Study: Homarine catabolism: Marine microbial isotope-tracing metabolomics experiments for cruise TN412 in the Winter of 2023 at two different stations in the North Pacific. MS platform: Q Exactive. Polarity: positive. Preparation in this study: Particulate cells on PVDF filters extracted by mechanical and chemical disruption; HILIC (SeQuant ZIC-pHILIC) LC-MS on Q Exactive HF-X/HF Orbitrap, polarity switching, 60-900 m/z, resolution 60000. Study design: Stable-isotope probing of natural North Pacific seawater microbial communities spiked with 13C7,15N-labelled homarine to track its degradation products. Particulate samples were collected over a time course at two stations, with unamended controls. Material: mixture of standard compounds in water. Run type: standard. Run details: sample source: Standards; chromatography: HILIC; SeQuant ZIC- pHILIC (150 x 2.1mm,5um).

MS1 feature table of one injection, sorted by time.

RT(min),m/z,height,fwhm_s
1.71,151.179,5.0e4,10
1.71,149.117,4.2e4,19
1.73,117.055,2.4e5,4
1.73,198.185,5.2e4,20
1.73,307.097,3.6e4,5
1.73,139.098,3.5e4,24
1.73,98.061,3.4e4,15
1.73,154.086,3.2e4,10
1.73,66.035,2.8e4,18
1.73,88.051,2.7e4,7
1.74,188.092,2.0e5,6
1.74,158.081,1.1e5,6
1.74,216.123,1.1e5,9
1.74,229.172,8.3e4,17
1.74,84.064,4.5e4,22
1.74,112.421,3.8e4,12
1.74,68.050,3.5e4,27
1.76,156.138,1.9e5,9
1.76,293.097,1.5e5,7
1.76,334.186,7.1e4,18
1.76,157.134,6.6e4,13
1.76,282.131,5.1e4,5
1.76,148.097,4.3e4,15
1.76,333.090,4.0e4,7
1.76,239.125,3.3e4,9
1.76,297.041,3.1e4,13
1.77,243.084,1.7e5,7
1.77,122.097,4.4e4,18
1.77,288.144,4.1e4,9
1.77,482.282,3.7e4,11
1.77,102.034,3.4e4,7
1.79,133.032,9.3e4,9
1.79,432.995,8.7e4,9
1.79,300.094,8.1e4,7
1.79,283.067,7.6e4,9
1.79,317.059,7.3e4,8
1.79,327.105,6.6e4,9
1.79,65.027,3.1e4,18
1.79,329.280,3.0e4,18
1.80,322.150,2.0e5,9
